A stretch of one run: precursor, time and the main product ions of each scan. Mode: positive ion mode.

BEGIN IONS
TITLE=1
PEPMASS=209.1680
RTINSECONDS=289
128.1325 8
128.1253 4
127.1234 100
111.0448 6
100.0779 14
83.0856 6
END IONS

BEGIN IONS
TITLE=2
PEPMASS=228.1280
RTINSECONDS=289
182.1562 99
146.1008 6
146.0824 7
128.0698 13
119.0662 4
111.0449 60
110.0594 12
100.0757 100
83.0848 5
82.0652 14
END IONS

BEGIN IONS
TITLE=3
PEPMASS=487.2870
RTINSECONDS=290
371.6629 15
209.2071 19
203.1452 18
195.1243 15
177.1254 17
177.1168 19
133.0864 100
99.0836 36
99.0774 14
89.0598 70
END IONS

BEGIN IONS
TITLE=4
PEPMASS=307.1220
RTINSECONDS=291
289.1394 100
251.1069 36
249.1098 36
173.1319 42
149.0966 61
147.0813 42
137.0951 35
121.0985 35
107.0833 37
93.0760 37
END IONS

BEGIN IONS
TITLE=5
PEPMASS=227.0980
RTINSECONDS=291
209.1187 20
168.0891 29
168.0788 28
167.0668 46
145.0771 50
139.0724 39
118.0676 100
111.0830 31
105.0698 18
83.0468 24
END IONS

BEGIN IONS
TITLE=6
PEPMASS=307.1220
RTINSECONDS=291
290.1456 19
289.1419 100
249.1052 61
245.1518 15
205.1324 20
188.1136 21
117.0741 21
107.0858 40
105.0673 24
93.0678 16
END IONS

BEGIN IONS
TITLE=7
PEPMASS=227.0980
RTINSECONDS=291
209.1210 28
168.0769 56
167.0682 51
145.0768 55
139.0765 100
139.0368 31
121.0643 23
118.0694 34
118.0621 44
111.0831 82
END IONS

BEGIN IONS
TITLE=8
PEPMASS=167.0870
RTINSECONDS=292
95.0647 17
95.0583 27
94.0681 51
91.0553 32
84.9610 100
82.0659 23
82.0581 30
80.0526 44
79.0536 31
77.0388 24
END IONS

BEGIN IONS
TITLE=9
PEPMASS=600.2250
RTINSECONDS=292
556.2508 13
369.1002 39
351.0982 42
351.0856 100
325.1133 27
214.1438 44
168.1398 20
149.0657 13
142.1226 11
132.0632 13
END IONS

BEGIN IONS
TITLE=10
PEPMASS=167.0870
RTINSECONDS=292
95.0702 65
95.0610 49
94.0653 89
91.0540 90
84.9609 100
82.0644 57
82.0535 90
80.0539 66
80.0469 39
79.0539 31
END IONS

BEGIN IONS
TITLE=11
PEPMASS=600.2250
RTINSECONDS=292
556.2559 13
369.1017 18
352.0880 17
351.0867 100
325.1060 17
214.1436 32
172.1386 16
168.1356 10
132.0753 12
112.1164 13
END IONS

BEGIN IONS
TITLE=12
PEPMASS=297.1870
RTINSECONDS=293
237.1941 16
198.1509 51
180.1378 62
180.1023 49
170.1185 100
155.1165 18
152.1435 17
99.0166 11
98.0252 28
88.0396 20
END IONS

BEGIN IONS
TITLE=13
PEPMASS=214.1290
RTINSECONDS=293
200.1458 9
200.1383 25
199.1487 13
199.1340 100
198.1315 11
198.1218 7
186.1279 7
184.1098 9
114.0598 6
72.0846 6
END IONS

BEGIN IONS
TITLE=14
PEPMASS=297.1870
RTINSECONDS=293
237.2051 27
215.1427 23
198.1511 75
180.1385 95
180.1069 22
180.0988 28
170.1196 100
169.1349 29
100.1146 35
83.0875 28
END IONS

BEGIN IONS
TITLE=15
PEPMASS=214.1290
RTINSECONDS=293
207.0771 18
200.1449 22
200.1355 23
199.1535 25
199.1443 50
199.1338 100
199.1269 34
198.1335 31
169.0979 16
88.0763 20
END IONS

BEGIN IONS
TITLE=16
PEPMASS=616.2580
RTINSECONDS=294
586.2773 8
385.1290 12
368.1290 13
367.1182 100
355.1245 10
355.1128 9
335.1012 9
335.0863 13
213.0561 11
201.0577 13
END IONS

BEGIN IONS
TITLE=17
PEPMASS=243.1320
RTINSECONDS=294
226.1575 18
214.1232 10
207.1843 13
170.1046 7
161.0843 100
132.0558 7
127.1320 10
125.1086 16
98.0386 9
79.0550 8
END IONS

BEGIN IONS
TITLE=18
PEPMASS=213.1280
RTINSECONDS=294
199.1470 33
199.1349 100
198.1272 25
196.0828 27
171.1029 22
100.1211 20
90.9072 22
88.0777 51
88.0721 16
70.0690 16
END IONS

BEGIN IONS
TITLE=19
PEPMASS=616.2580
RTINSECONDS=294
586.2618 22
385.1331 9
385.1142 7
368.1173 15
367.1181 100
355.1142 17
335.0910 21
213.0557 17
201.0712 7
201.0539 13
END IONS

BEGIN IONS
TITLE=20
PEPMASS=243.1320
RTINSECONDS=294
228.0924 6
207.1858 6
207.1132 5
200.0834 7
162.0948 6
161.0866 100
153.0704 8
125.1101 14
83.0857 5
55.0566 5
END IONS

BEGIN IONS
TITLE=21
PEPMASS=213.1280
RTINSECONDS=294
199.1366 81
184.1176 71
171.0996 100
155.0392 44
142.0470 51
141.0758 50
132.0796 57
98.9749 51
88.0747 89
84.9645 79
END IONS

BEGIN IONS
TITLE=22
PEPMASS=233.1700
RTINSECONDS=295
152.1251 6
151.1229 100
69.0449 68
END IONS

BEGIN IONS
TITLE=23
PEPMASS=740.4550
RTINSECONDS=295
740.4625 60
724.4324 11
723.4401 76
415.2209 8
265.1691 10
221.1372 14
177.1125 44
133.0864 100
131.0727 6
89.0606 21
END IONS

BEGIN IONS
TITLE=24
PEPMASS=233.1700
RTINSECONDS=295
152.1265 6
151.1232 100
83.0867 4
69.0447 70
END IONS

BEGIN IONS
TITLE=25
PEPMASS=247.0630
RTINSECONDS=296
159.1240 32
159.1137 58
157.0984 35
145.0994 100
133.1002 43
131.0880 44
124.0864 32
107.0860 39
105.0707 39
93.0695 49
END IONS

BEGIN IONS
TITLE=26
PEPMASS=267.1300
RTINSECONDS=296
237.1534 8
208.1085 16
186.0885 15
185.0858 100
123.0793 8
121.1067 10
119.0885 14
105.0720 16
83.0494 8
69.0453 17
END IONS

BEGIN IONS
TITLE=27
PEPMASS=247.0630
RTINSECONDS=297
187.1519 30
159.1196 64
145.1059 100
145.0972 41
131.0859 38
121.1074 25
121.1022 28
119.0878 37
117.0702 23
107.0871 34
END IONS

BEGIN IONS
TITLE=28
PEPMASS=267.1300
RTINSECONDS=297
240.1017 7
226.1239 7
185.0960 15
185.0842 100
146.0854 8
141.0568 6
121.1051 7
119.0938 6
69.0537 7
69.0466 39
END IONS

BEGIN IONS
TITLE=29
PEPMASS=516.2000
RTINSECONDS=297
390.1525 10
389.1466 100
367.1499 23
351.0594 8
308.1223 14
286.1315 22
286.1187 15
261.0277 12
257.0592 52
176.0304 8
END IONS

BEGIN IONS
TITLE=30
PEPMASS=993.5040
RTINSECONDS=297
538.3669 13
538.3427 19
537.3441 100
501.3341 8
283.1941 30
266.1885 7
265.1916 12
265.1804 34
247.1703 34
235.1716 12
END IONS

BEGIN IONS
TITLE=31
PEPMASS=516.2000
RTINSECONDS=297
389.6647 11
389.1455 100
367.6616 11
367.1693 12
367.1527 24
308.1247 53
286.1257 59
257.0734 21
257.0585 16
249.0633 11
END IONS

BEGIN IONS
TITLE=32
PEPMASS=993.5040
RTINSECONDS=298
538.3458 21
537.3433 100
519.3355 8
519.3211 5
283.1885 22
265.1833 42
247.1735 36
237.1688 5
235.1744 6
207.1438 12
END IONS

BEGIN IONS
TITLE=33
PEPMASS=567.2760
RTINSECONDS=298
331.2073 72
223.0697 60
168.0666 76
150.0603 100
END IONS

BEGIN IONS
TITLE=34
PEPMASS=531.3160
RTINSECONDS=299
490.2058 6
239.1471 8
177.1151 12
177.1073 9
143.1067 8
133.0878 100
99.0831 8
89.0639 11
89.0586 17
87.0436 9
END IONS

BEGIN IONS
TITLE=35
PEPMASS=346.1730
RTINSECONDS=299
328.1872 11
301.1957 12
300.2141 24
300.1963 100
256.2095 40
254.1973 40
254.1810 14
229.1118 17
143.1253 15
125.0657 12
END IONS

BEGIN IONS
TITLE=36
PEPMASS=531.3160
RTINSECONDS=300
483.1593 23
239.1586 11
228.0620 13
195.1319 15
177.1139 19
143.1155 10
133.0879 100
89.0612 50
89.0561 17
87.0455 18
END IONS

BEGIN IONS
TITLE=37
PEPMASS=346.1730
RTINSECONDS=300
329.1898 20
329.1103 13
328.1905 14
311.1647 14
301.1947 28
300.1983 100
293.1583 14
256.2053 30
254.1855 28
210.0869 15
END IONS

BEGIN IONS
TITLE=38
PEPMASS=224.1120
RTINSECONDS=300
210.1331 3
210.1224 8
209.1205 100
208.1135 62
97.9709 6
END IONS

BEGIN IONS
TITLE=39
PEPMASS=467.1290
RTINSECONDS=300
409.1650 32
409.1531 100
409.1344 42
405.1782 32
404.1512 36
329.2281 29
185.1501 29
143.0840 33
95.0889 53
85.0820 31
END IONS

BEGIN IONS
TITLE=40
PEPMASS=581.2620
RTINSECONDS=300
564.9059 51
563.2750 100
527.1786 53
524.2719 51
471.1718 49
336.1490 53
311.0957 63
290.1533 61
224.0735 57
147.0548 57
END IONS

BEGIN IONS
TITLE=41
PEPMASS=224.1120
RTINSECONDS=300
210.1269 13
209.1414 3
209.1194 100
208.1128 70
194.0996 3
97.9698 9
END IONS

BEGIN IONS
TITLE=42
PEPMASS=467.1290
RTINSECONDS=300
419.6722 100
409.1502 84
404.8213 98
305.0701 66
278.0090 78
257.0864 87
235.1714 43
195.1144 43
191.1150 58
123.1251 73
END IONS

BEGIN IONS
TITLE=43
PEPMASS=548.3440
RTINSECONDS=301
548.3375 45
532.2972 29
491.2227 32
283.1839 55
177.1101 41
169.1305 27
143.1095 33
133.0857 100
89.0667 80
89.0608 56
END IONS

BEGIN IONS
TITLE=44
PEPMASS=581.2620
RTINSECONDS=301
523.2703 58
492.2362 63
417.1511 53
410.1154 100
371.1688 60
317.0771 58
263.0958 52
242.0776 64
207.0665 55
197.1223 63
END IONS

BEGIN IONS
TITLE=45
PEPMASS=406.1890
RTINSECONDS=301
406.1855 4
366.1988 14
365.1946 100
347.1858 14
307.1511 6
END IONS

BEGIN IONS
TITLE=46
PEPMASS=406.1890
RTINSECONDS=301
406.1914 6
366.1991 14
365.1951 100
347.1861 10
307.1637 6
307.1508 3
END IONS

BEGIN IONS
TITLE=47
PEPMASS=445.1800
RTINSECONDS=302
335.1018 6
334.0832 10
333.0812 100
313.1763 10
276.0989 12
273.1274 6
254.1684 7
227.1456 7
214.9701 13
134.0539 6
END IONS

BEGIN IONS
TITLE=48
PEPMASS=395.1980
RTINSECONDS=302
367.2217 40
355.1034 44
347.1805 29
336.2026 33
313.2241 63
308.1454 27
133.0864 100
131.0760 49
117.0998 29
89.0631 40
END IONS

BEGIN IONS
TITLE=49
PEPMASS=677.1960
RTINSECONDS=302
677.1982 7
557.1678 6
447.1296 13
429.1229 7
297.0779 15
285.0754 17
171.0656 100
129.0547 6
111.0426 5
85.0302 10
END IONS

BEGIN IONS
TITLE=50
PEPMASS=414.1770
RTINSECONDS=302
397.2085 61
373.2136 88
373.1899 100
352.1304 49
332.1091 52
317.1852 55
255.1187 46
253.1414 62
253.0527 48
103.0493 61
END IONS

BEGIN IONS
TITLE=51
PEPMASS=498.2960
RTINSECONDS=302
359.0932 8
356.0952 9
345.1085 8
337.2350 15
319.1520 10
184.0733 88
162.0628 7
105.1165 10
104.1133 51
104.1064 100
END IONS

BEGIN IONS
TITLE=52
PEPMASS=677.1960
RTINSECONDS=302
557.1711 14
447.1484 7
447.1285 16
327.0911 5
297.0888 4
285.0781 27
171.0662 100
129.0586 7
111.0448 9
85.0311 9
END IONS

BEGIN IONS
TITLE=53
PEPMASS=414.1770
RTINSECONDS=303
374.2090 38
373.1989 45
372.2955 40
296.2217 100
213.1105 35
175.0440 45
127.0397 30
112.1215 76
111.0464 37
103.0419 31
END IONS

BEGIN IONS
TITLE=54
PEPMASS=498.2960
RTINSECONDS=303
455.4303 20
454.2551 13
343.2702 13
339.9518 15
193.0779 21
184.0744 63
182.1092 11
104.1177 37
104.1111 73
104.1056 100
END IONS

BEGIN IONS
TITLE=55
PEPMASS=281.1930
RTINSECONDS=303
200.1500 10
199.1601 15
199.1454 100
172.1328 17
139.1292 9
139.1222 9
134.0959 8
117.0693 70
112.1145 12
90.0547 11
END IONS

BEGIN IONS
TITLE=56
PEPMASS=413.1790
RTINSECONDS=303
413.1781 88
395.2066 100
395.1886 49
372.1874 56
371.1884 43
370.2428 81
332.2509 44
239.1750 74
155.1309 83
148.0585 54
END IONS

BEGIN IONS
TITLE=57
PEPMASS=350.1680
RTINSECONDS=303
333.1942 8
333.1834 8
332.1880 100
314.1791 10
293.1866 10
291.0751 13
289.1979 13
288.2010 31
182.8833 10
150.0566 33
END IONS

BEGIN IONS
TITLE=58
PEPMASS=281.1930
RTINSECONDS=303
202.0473 8
200.1540 12
199.1456 100
181.1340 5
172.1424 7
117.0720 17
117.0647 33
112.1145 7
99.0603 14
99.0535 10
END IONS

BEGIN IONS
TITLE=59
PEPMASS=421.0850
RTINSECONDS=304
380.1734 8
230.0502 10
229.0500 100
208.0704 5
207.0656 36
171.0110 13
171.0028 10
159.1261 5
149.0312 7
149.0232 16
END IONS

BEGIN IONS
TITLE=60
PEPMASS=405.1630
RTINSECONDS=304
387.1794 14
365.1963 100
361.1985 4
348.1581 4
347.1841 13
307.1536 6
240.1501 4
224.1579 4
178.0952 6
176.0751 4
END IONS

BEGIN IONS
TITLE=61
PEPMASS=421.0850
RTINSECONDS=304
403.2178 14
379.2551 6
377.2142 7
263.0558 7
230.0517 7
229.0511 100
215.0547 7
207.0682 70
171.0090 16
149.0256 43
END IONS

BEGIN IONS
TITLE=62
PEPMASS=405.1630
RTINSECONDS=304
388.1779 4
387.2132 4
387.1797 13
369.2892 4
365.2127 19
365.1953 100
347.1827 12
347.1465 4
307.1457 4
221.1164 4
END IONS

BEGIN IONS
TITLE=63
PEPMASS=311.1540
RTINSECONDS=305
266.2017 52
249.1514 54
237.1091 44
205.1619 41
193.0851 31
169.0549 55
147.0431 100
147.0348 42
107.0883 37
82.0790 26
END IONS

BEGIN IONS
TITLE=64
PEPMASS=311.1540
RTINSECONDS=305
283.1034 8
251.0732 8
237.1152 14
229.1136 8
205.0953 8
159.1149 8
156.0764 7
147.0435 100
113.0446 8
58.0277 9
END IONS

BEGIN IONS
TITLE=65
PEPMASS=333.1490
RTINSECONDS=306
316.1979 74
270.0440 52
235.1374 81
227.0929 50
201.0597 49
180.0782 54
169.0619 100
157.0706 57
137.0370 49
109.0459 49
END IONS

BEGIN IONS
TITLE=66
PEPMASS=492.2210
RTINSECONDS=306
452.1844 12
313.0749 7
281.0992 10
227.1561 12
194.0524 32
193.0575 100
193.0466 69
149.0275 9
133.0870 7
126.0619 6
END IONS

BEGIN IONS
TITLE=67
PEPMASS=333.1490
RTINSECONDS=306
316.1916 25
270.1839 33
251.1479 28
251.1005 48
217.1199 23
169.0569 50
152.0781 51
137.0340 100
136.0691 24
134.0605 21
END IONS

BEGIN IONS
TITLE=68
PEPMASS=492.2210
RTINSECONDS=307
353.0955 8
323.0245 7
314.8210 33
312.0925 12
261.1348 7
237.0819 15
237.0734 17
194.0541 12
193.0512 100
174.9978 9
END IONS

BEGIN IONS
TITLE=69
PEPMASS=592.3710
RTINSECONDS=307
592.3663 10
576.3760 14
575.3663 47
293.2026 10
231.1597 11
221.1385 18
177.1110 26
143.1105 12
133.0863 100
89.0597 39
END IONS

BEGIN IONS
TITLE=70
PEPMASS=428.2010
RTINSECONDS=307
411.1938 62
403.1900 72
392.2525 66
392.2363 59
289.1173 55
287.1570 72
257.0114 76
205.0615 100
161.0656 71
81.0769 59
END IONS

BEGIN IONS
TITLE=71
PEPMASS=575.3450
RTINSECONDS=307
575.3487 7
283.1774 6
187.1351 7
177.1177 11
177.1084 9
133.0869 100
89.0693 6
89.0629 15
89.0553 7
87.0402 8
END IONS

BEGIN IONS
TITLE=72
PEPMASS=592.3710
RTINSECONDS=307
576.3840 13
576.3655 13
575.3757 40
575.3534 35
283.1807 12
275.1889 11
177.1110 44
175.0976 14
133.0874 100
99.0813 11
END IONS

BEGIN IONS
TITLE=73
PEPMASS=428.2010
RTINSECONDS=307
411.2574 68
411.0749 100
400.1017 78
347.9857 90
334.2263 67
306.0732 68
224.0740 63
209.1395 68
167.0927 73
156.0386 68
END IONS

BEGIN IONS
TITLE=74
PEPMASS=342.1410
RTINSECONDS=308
324.1605 64
298.1830 39
283.1488 21
282.2144 10
282.1523 100
214.0958 8
202.0851 9
188.0359 14
165.0915 17
149.0280 10
END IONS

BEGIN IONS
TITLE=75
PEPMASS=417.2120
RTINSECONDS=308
417.2127 100
346.1228 48
299.0974 30
264.0664 34
177.1236 27
177.1127 39
144.0710 44
133.0870 47
98.1037 67
89.0632 54
END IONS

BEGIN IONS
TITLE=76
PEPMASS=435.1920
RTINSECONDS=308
417.2055 70
406.7078 100
406.2253 43
406.2062 43
377.1509 69
376.0224 61
277.2314 48
260.0563 46
103.0183 54
83.0953 68
END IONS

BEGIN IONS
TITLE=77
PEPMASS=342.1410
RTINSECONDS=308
324.1588 100
298.1796 39
283.1624 32
282.1487 82
260.1502 27
202.0853 18
193.0970 26
165.0962 49
165.0873 19
162.0584 19
END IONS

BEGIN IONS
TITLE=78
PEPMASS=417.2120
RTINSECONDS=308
417.2177 42
316.0964 20
264.0684 38
233.1238 29
177.1118 20
144.0745 34
133.0884 100
122.0617 22
113.9839 21
89.0642 53
END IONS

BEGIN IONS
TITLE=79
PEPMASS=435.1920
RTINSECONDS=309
417.3060 51
406.2153 48
396.1234 54
331.1279 49
321.1843 100
237.0936 48
223.1273 49
151.0830 65
142.1669 48
113.1206 56
END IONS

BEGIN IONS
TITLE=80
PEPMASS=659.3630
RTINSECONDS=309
609.2109 84
580.1900 58
575.2718 51
447.6672 48
425.2328 100
329.1828 51
326.2273 70
275.0784 95
177.0645 53
122.0301 100
END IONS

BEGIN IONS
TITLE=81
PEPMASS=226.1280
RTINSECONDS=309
212.1384 11
211.1496 13
211.1346 100
210.1372 11
210.1273 39
197.1217 9
196.1232 19
196.1118 28
149.0839 25
134.0597 12
END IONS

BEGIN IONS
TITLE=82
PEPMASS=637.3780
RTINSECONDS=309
620.3926 45
619.4064 34
619.3848 100
602.3780 10
601.3754 75
589.3788 11
469.3373 17
463.6645 11
433.3183 14
205.1556 17
END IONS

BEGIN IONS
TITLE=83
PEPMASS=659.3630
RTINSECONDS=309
629.2173 46
613.3038 100
598.4539 36
540.9826 31
538.2681 33
519.5631 46
414.1226 46
407.0385 31
363.2062 46
121.0374 55
END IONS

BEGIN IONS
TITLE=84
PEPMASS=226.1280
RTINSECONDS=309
212.1426 8
211.1353 100
210.1284 64
197.1219 5
196.1130 26
190.0900 5
149.0841 18
134.0603 7
106.0666 4
98.9673 4
END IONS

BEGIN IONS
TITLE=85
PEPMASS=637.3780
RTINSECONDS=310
620.3914 31
619.3885 100
602.3786 28
601.3691 19
510.4100 11
469.3361 15
451.3221 9
440.3291 10
393.3114 7
85.0322 7
END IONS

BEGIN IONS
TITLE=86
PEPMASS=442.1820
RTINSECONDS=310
434.7846 35
425.2872 41
425.2474 45
413.7099 33
413.2082 100
296.1878 32
276.1665 41
259.0817 39
215.1482 76
130.0547 32
END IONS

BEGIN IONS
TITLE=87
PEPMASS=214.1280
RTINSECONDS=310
199.1479 3
199.0847 4
198.1314 12
186.1266 7
185.1203 100
184.1132 10
172.1144 8
171.1071 21
170.0954 8
90.9062 4
END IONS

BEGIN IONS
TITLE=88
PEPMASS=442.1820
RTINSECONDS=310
424.2877 69
413.2149 62
402.2180 62
381.2618 77
357.1754 59
315.0731 85
283.1636 74
205.2076 100
188.1584 71
109.0654 66
END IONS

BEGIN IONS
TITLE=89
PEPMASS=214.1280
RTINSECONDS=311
199.1368 6
198.1274 7
186.1256 11
185.1207 100
184.1159 4
171.1062 7
170.0978 10
END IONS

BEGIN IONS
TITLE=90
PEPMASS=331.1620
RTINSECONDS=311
329.1759 100
283.1749 10
265.1602 7
229.1235 7
228.1135 8
227.1080 90
217.0935 8
215.1086 8
197.1068 8
177.0557 12
END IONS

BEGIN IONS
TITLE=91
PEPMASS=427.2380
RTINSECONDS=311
427.2327 17
391.2527 6
390.2657 5
387.1804 100
351.2265 5
234.1210 7
220.1912 5
199.1127 5
161.1015 4
133.0617 5
END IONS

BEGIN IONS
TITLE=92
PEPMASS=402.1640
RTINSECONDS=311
374.2004 22
358.1975 24
330.2146 14
330.2009 9
218.0873 9
191.0753 8
169.0648 14
168.0658 100
124.0791 12
124.0381 19
END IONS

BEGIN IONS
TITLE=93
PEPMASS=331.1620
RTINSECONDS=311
329.1745 100
291.1244 7
241.1380 6
228.1104 8
227.1159 26
227.1067 86
217.0871 9
215.1095 10
205.1387 7
177.0560 7
END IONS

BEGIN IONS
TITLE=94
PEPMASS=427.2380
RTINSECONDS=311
409.2239 5
391.2567 5
387.1796 100
351.7154 5
294.0921 4
265.9735 4
257.0881 5
250.1737 5
210.1812 4
125.1039 4
END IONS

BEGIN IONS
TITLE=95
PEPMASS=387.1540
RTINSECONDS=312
370.2006 35
352.2404 31
342.0721 45
270.0466 30
225.0882 34
206.0793 100
149.0215 29
133.0141 49
114.0948 65
98.0984 29
END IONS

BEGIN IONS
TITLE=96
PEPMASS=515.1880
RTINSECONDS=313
497.2073 5
479.3025 5
469.2370 5
455.1954 9
454.2229 11
453.2131 100
440.1498 4
371.1817 9
371.1614 5
278.0274 6
END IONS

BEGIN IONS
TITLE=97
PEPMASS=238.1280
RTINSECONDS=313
224.1437 16
223.1401 100
223.1271 16
222.1284 93
209.1430 13
208.1145 21
196.1193 18
195.1077 38
194.0982 22
192.1014 14
END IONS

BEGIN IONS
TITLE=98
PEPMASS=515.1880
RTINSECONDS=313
497.2082 14
454.2203 36
453.2116 100
413.1769 5
412.0667 6
371.1758 12
354.0079 4
329.1071 5
267.1435 3
177.0583 5
END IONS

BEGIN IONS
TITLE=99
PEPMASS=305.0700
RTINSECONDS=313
249.1205 10
218.0568 11
180.0980 19
159.0859 14
156.1762 100
147.0479 11
145.0285 12
129.0346 10
95.0200 23
88.0852 14
END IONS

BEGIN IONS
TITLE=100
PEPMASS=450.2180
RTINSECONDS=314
323.0410 82
177.1748 100
103.0442 78
END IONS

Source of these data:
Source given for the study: cover crops
Preparation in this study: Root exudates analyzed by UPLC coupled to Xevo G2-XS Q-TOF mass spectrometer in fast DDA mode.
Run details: material: root exudate
Dataset: CoverCrop RootExudates LCMS/MS DDA
